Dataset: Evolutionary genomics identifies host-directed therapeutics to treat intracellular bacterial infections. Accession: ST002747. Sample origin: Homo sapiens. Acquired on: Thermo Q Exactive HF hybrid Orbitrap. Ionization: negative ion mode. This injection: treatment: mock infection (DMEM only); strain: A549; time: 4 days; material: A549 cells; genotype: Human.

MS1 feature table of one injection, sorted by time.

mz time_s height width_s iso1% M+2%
128.0175 147 1.2e6 13 - -
267.0577 147 1.2e6 17 20 35
172.0074 147 2.7e5 13 - -
169.0176 147 1.0e5 10 - -
187.0611 148 3.4e5 6 - -
289.0396 148 3.1e5 16 - -
90.9882 149 2.1e5 7 - -
188.0386 149 1.0e5 11 - -
129.0557 150 1.2e6 9 - -
133.0119 150 1.5e5 3 - -
92.9280 150 1.3e5 21 - -
183.0723 151 1.3e5 6 - -
183.1268 151 3.0e5 7 - -
140.9859 151 1.8e5 3 - -
132.0156 152 1.5e5 3 - -
89.0245 153 9.4e5 2 - -
183.0728 153 1.8e5 19 - -
94.9950 153 4.6e5 17 - -
202.1085 153 4.3e5 11 - -
133.0120 153 3.6e5 3 - -
275.0879 153 1.4e5 14 - -
183.0902 153 1.3e5 8 - -
437.1526 153 1.3e5 12 - -
102.9568 153 1.1e5 33 - -
126.9358 154 1.1e5 11 - -
183.0350 154 3.4e5 5 - -
180.8996 154 1.3e5 25 - -
243.0380 154 1.3e5 11 - -
131.0349 155 9.8e5 2 - -
353.0490 156 8.1e5 33 23 -
183.0376 156 3.1e5 9 - -
231.0446 156 1.3e5 10 - -
190.9284 157 1.2e6 68 - -
104.0208 157 9.8e5 5 - -
227.0892 157 5.4e5 14 10 -
197.0567 157 4.7e5 9 10 -
200.0558 157 4.2e5 19 - -
218.0663 157 2.9e5 26 - -
183.1290 157 2.6e5 5 - -
232.0180 157 1.3e5 27 - -
174.9642 157 1.1e5 21 - -
200.9981 157 1.0e5 74 - -
130.0590 157 1.0e5 14 - -
342.0878 157 2.2e5 9 - -
183.0918 157 1.4e5 8 - -
153.0669 157 1.3e5 10 - -
130.9925 157 2.6e5 32 - -
246.0613 157 1.8e5 18 - -
132.0156 158 3.0e5 6 - -
183.0399 158 1.4e5 1 - -
142.9907 158 1.4e5 19 - -
91.0200 158 2.3e5 27 - -
124.9818 159 1.4e5 11 - -
132.0156 159 3.6e5 5 - -
104.0209 160 1.2e6 7 - -
140.9938 160 4.7e5 39 - -
87.0452 161 3.3e5 5 - -
215.0925 161 1.3e5 4 - -
336.8981 162 8.0e5 11 - -
182.0459 162 2.5e5 11 - -
319.9898 162 2.0e5 20 - -
301.9291 162 1.7e5 18 - -
227.0131 162 1.6e5 13 - -
174.1032 162 1.4e5 4 - -
160.9354 162 4.4e5 56 - -
242.0470 162 3.2e5 30 - -
116.9208 162 2.0e5 74 - -
210.0361 162 2.0e5 15 - -
113.0244 162 1.2e5 9 - -
113.0085 162 1.1e5 5 - -
90.9883 162 2.3e5 4 - -
334.9012 164 8.5e5 11 9 -
127.0012 164 2.4e5 46 - -
391.9227 164 1.6e5 10 - -
140.9860 164 1.6e5 18 - -
113.9889 164 1.5e5 32 - -
349.1263 164 1.2e5 12 - -
298.9243 164 1.1e5 12 - -
229.0288 164 1.2e6 11 8 5
144.9234 164 1.1e6 92 - -
147.0662 164 6.6e5 7 8 -
280.0839 164 5.8e5 16 - -
338.8948 164 2.6e5 14 - -
139.9974 164 2.3e5 37 - -
179.0144 164 2.2e5 43 - -
92.9957 164 1.9e5 29 - -
249.0573 164 1.6e5 11 - -
256.9818 164 1.5e5 10 - -
323.0136 164 1.4e5 53 - -
223.0204 164 1.2e5 51 - -
112.9632 164 1.1e5 35 - -
199.0596 164 1.0e5 13 - -
299.9322 164 2.8e5 15 - -
158.8466 164 1.5e5 29 - -
117.0000 164 1.1e5 21 - -
439.0220 164 1.0e5 8 - -
188.0420 166 1.1e5 9 - -
191.0732 166 8.6e5 8 8 -
190.0768 166 2.1e5 8 - -
174.0503 166 1.0e5 6 - -
160.0470 167 2.0e5 12 - -
232.0489 167 1.6e5 12 - -
174.0158 167 1.3e5 10 - -
104.0208 167 1.2e6 6 - -
132.0156 167 3.9e5 6 - -
209.0041 167 2.4e5 45 - -
91.0051 167 2.0e5 3 - -
157.0506 167 1.4e5 11 - -
118.9925 167 1.1e5 67 - -
205.0503 168 1.2e6 11 - -
204.0539 168 8.2e5 11 - -
164.8360 168 5.9e5 36 - -
177.0768 168 5.0e5 5 - -
161.0432 168 4.5e5 10 - -
145.0313 168 3.6e5 8 - -
279.0875 168 3.5e5 12 - -
91.0193 168 2.6e5 11 - -
203.0576 168 2.1e5 11 - -
233.0453 168 2.1e5 11 - -
178.0181 168 1.9e5 40 - -
189.0383 168 1.9e5 10 - -
174.1008 168 1.9e5 11 - -
248.0611 168 1.5e5 13 - -
305.0477 168 1.3e5 11 - -
207.0459 168 1.1e5 12 - -
217.0702 168 1.1e5 20 - -
146.9874 168 1.1e5 7 - -
231.0860 168 1.0e5 9 - -
292.0680 168 1.0e5 13 - -
101.9337 168 1.6e5 77 - -
239.0209 168 1.3e5 10 - -
159.9391 168 1.2e5 52 - -
380.1311 169 1.1e5 26 - -
132.0156 170 3.3e5 2 - -
133.0120 171 8.0e5 18 - -
132.0156 172 3.6e5 2 - -
93.0079 172 1.6e5 64 - -
358.1491 172 3.5e5 11 17 -
174.1025 172 1.1e5 12 - -
113.0072 172 1.1e5 5 - -
289.1068 173 1.1e6 10 - -
133.0119 173 7.5e5 3 - -
251.0697 173 5.9e5 12 - -
218.0308 173 5.2e5 24 - -
150.0262 173 4.7e5 19 - -
270.0999 173 3.9e5 10 - -
219.0274 173 3.7e5 23 - -
262.0378 173 2.6e5 24 - -
301.9816 173 2.4e5 8 - -
185.0889 173 1.7e5 8 - -
217.0652 173 1.6e5 35 - -
263.0345 173 1.5e5 20 - -
310.9521 173 1.3e5 9 - -
128.9969 173 1.3e5 46 - -
127.0400 173 1.2e5 13 - -
191.0139 173 1.1e5 15 - -
271.0963 174 8.8e5 9 9 -
415.1707 174 6.5e5 11 21 -
288.1105 174 6.4e5 9 - -
203.0212 174 6.0e5 34 - -
226.0929 174 4.1e5 10 15 39
347.9179 174 3.6e5 10 - -
68.9957 174 3.1e5 4 - -
209.0786 174 2.9e5 8 - -
308.9550 174 1.8e5 9 - -
283.0079 174 1.5e5 11 - -
340.1032 174 1.2e5 3 - -
341.9287 174 1.1e5 6 - -
297.0753 174 1.0e5 7 - -
343.9240 174 1.2e6 9 12 86
389.1541 174 5.4e5 9 24 -
329.0131 174 2.4e5 12 - -
323.0772 174 2.0e5 10 - -
296.0961 174 1.6e5 7 - -
349.0738 174 1.3e5 9 - -
159.0083 175 5.6e5 32 - -
241.0410 175 4.8e5 14 - -
243.0380 175 1.5e5 13 - -
366.1658 175 1.4e5 7 - -
113.9262 175 1.0e5 61 - -
297.0924 175 1.7e5 9 - -
220.0292 175 1.2e5 9 - -
151.0226 175 1.1e6 27 - -
183.0347 175 8.8e5 5 - -
89.0052 175 7.5e5 50 - -
150.0262 175 5.3e5 16 - -
249.0210 175 4.8e5 20 - -
246.0779 175 1.5e5 10 - -
145.9235 175 1.3e5 69 - -
204.9424 175 1.2e5 19 - -
183.1286 177 7.6e5 4 - -
187.0612 177 1.4e5 9 - -
158.0121 177 3.7e5 28 - -
176.9979 177 3.3e5 56 - -
217.0346 177 2.8e5 20 - -
90.9882 177 2.0e5 1 - -
131.0135 177 2.0e5 30 - -
183.0980 177 1.4e5 10 - -
157.0156 177 1.1e5 10 - -
145.0505 177 5.4e5 18 - -
271.0015 177 1.0e5 5 - -
91.0197 178 2.3e5 8 - -
203.0155 178 1.3e5 18 - -
135.9874 178 1.0e5 14 - -
177.0189 178 3.0e5 22 - -
61.0101 179 1.6e5 30 - -
132.0157 179 4.8e5 17 - -
183.0922 179 3.2e5 5 9 -
68.9957 179 2.9e5 28 - -
87.0087 179 2.7e5 3 - -
176.0227 179 2.3e5 23 - -
103.0245 179 2.1e5 27 - -
261.0415 179 1.6e5 21 - -
202.0192 179 1.3e5 16 - -
183.0947 179 1.0e5 3 - -
218.0137 179 1.0e5 23 - -
247.0284 180 1.9e5 23 - -
130.0171 180 1.4e5 24 - -
183.1254 180 3.5e5 5 11 -
358.1129 181 4.6e5 13 17 -
338.8584 181 2.2e5 26 - -
380.0946 181 1.5e5 8 - -
134.0142 182 3.4e5 49 - -
220.0297 182 1.3e5 16 - -
248.0246 183 4.4e5 23 - -
183.1298 183 2.6e5 5 - -
91.0200 183 2.1e5 5 - -
132.9234 183 1.5e5 72 - -
88.0088 183 1.9e5 25 - -
183.0346 183 1.6e5 3 - -
151.0226 184 8.5e5 8 - -
336.8617 184 6.4e5 28 - -
280.0475 185 2.8e5 15 - -
200.0194 185 3.7e5 16 18 -
242.0105 185 3.1e5 17 - -
175.0263 185 2.8e5 18 - -
246.0253 185 2.0e5 15 - -
140.9861 185 1.6e5 6 - -
279.0513 185 1.6e5 12 - -
183.0376 185 1.4e5 2 - -
221.0259 185 1.3e5 18 - -
334.8648 185 6.4e5 29 - -
130.0331 185 4.3e5 28 - -
406.1114 185 2.3e5 13 23 -
299.8958 185 2.2e5 19 - -
301.8927 185 1.8e5 17 - -
176.0188 185 1.7e5 16 - -
319.9534 185 1.6e5 14 - -
275.0879 185 1.4e5 10 - -
299.0683 185 1.3e5 14 - -
124.9818 185 1.3e5 29 - -
144.0665 185 1.2e5 23 - -
256.9456 185 1.1e5 15 - -
199.0230 186 1.0e5 13 - -
89.0244 186 9.1e5 33 - -
128.0353 186 3.3e5 27 - -
349.0536 186 2.0e5 13 - -
289.0396 186 1.6e5 15 - -
115.0400 187 5.8e5 18 6 -
117.0192 187 4.4e5 18 - -
209.9996 188 1.7e5 16 - -
371.0353 188 1.0e5 13 - -
104.0209 188 1.0e6 3 - -
231.9816 189 2.3e5 16 - -
91.0194 190 2.2e5 7 - -
104.0208 190 9.3e5 4 - -
151.0226 190 5.9e5 9 - -
90.9882 190 2.1e5 3 - -
133.0120 191 5.4e5 9 - -
132.0157 191 2.8e5 10 - -
152.0022 192 2.4e5 14 - -
143.0349 194 3.0e5 13 - -
100.9336 197 1.2e6 46 - -
135.0106 197 8.5e5 8 - -
140.9860 197 1.6e5 15 - -
90.9882 198 2.1e5 6 - -
188.0928 199 4.3e5 11 10 -
235.9261 199 2.5e5 73 - -
218.1596 199 2.3e5 6 - -
218.0414 199 2.1e5 3 - -
278.0591 199 1.4e5 9 - -
91.0200 200 2.3e5 5 - -
244.0998 200 9.6e5 6 11 7
445.1999 200 1.5e5 6 - -
282.1026 200 1.3e5 7 - -
344.9654 200 1.1e5 6 - -
343.9762 201 2.7e5 7 - -
459.1964 201 2.4e5 6 - -
100.9336 202 1.3e6 44 - -
281.0990 202 1.1e6 7 - -
116.0352 202 3.4e5 10 - -
286.0909 202 3.2e5 6 13 -
243.1033 202 2.6e5 6 - -
146.0822 202 2.4e5 7 - -
255.0835 202 2.4e5 7 - -
345.9732 202 1.7e5 9 - -
288.1066 202 1.5e5 6 - -
256.0772 202 7.7e5 8 10 -
332.0964 202 5.5e5 7 10 -
378.9451 202 4.7e5 6 11 83
393.1340 202 4.1e5 8 16 -
318.0285 202 2.3e5 6 - -
450.1555 202 2.1e5 10 - -
342.9684 202 1.7e5 7 - -
322.0772 202 1.5e5 9 - -
88.0404 202 1.4e5 8 - -
382.9389 202 1.2e5 6 - -
276.0620 202 4.7e5 9 10 -
303.0809 202 1.9e5 8 - -
203.0347 204 6.7e5 3 19 28
202.0381 204 5.0e5 3 - -
171.9469 204 4.4e5 3 - -
159.0276 204 2.5e5 4 - -
245.0601 204 2.3e5 10 - -
218.1653 204 2.0e5 6 - -
158.0314 204 1.7e5 4 - -
133.0313 204 8.3e5 4 - -
132.0349 204 2.4e5 3 - -
330.1171 204 1.8e5 4 - -
308.1352 205 4.3e5 5 - -
177.0381 205 1.9e5 3 - -
274.0595 205 1.5e5 6 - -
334.1316 205 1.1e5 3 - -
315.1245 205 4.3e5 5 - -
236.0087 205 1.0e5 3 - -
275.0558 206 1.7e5 13 - -
373.0105 206 1.4e5 4 - -
119.0541 206 1.3e5 11 - -
173.0455 207 2.9e5 6 - -
143.0713 207 1.9e5 11 - -
305.0231 207 1.2e5 4 - -
187.0481 208 5.9e5 10 - -
236.0928 208 1.1e5 7 - -
155.9519 208 1.5e5 6 - -
125.0010 209 3.9e5 9 - -
202.0414 209 2.3e5 7 - -
127.8701 209 1.1e5 6 - -
137.0355 210 4.7e5 7 - -
259.0010 210 2.8e5 107 - -
134.0306 210 2.7e5 10 - -
126.9981 210 2.2e5 7 - -
235.0450 210 2.0e5 10 - -
92.9278 210 1.9e5 6 - -
303.0700 210 1.8e5 11 - -
160.0299 210 5.9e5 13 - -
241.0105 210 2.6e5 51 - -
90.9880 210 2.4e5 4 - -
135.0299 211 3.2e5 8 - -
153.0668 211 7.2e5 15 - -
71.0138 211 3.1e5 11 - -
192.9980 211 2.5e5 15 - -
144.9594 211 2.5e5 8 - -
237.0051 211 2.2e5 15 - -
185.0121 211 2.1e5 11 - -
341.0042 211 2.0e5 16 - -
286.0367 211 1.7e5 14 - -
283.0297 211 1.6e5 11 - -
227.0591 211 1.3e5 7 - -
227.0675 211 1.2e5 5 - -
141.0556 211 1.2e5 4 - -
186.9957 211 5.7e5 10 - -
244.9682 211 4.5e5 16 - -
323.0068 211 2.7e5 12 - -
186.0405 211 1.5e5 7 - -
72.9931 211 1.5e5 16 - -
231.0808 211 1.1e5 5 - -
325.0083 212 1.0e5 4 - -
231.9674 213 5.2e5 12 - -
94.9950 213 5.1e5 24 - -
189.0460 213 4.6e5 12 - -
178.9203 213 4.4e5 15 - -
278.9808 213 4.3e5 17 - -
233.0447 213 4.3e5 14 - -
355.0200 213 2.1e5 14 - -
230.0524 213 2.1e5 5 - -
118.9924 213 1.4e5 11 - -
174.0594 213 1.4e5 8 - -
186.0925 213 1.3e5 12 - -
245.9661 213 1.1e5 15 - -
184.0978 213 1.1e5 6 - -
135.0270 213 1.0e6 15 - -
213.8892 213 8.5e5 18 - -
68.9957 213 4.2e5 37 - -
226.9948 213 3.4e5 21 - -
205.0524 213 2.0e5 10 - -
214.9460 213 1.7e5 14 - -
148.9799 213 1.6e5 12 - -
87.0089 213 8.9e5 15 - -
157.0117 213 6.6e5 22 - -
144.9917 213 6.5e5 34 - -
373.0105 213 1.9e5 8 - -
223.0197 213 1.4e5 8 - -
231.0502 213 1.4e5 8 - -
358.9959 213 1.1e5 3 - -
183.0660 213 1.1e5 3 - -
188.9493 214 1.0e6 19 - -
232.9754 214 9.0e5 15 - -
241.9735 214 2.6e5 15 - -
229.9523 214 2.2e5 10 - -
279.0681 214 1.8e5 11 - -
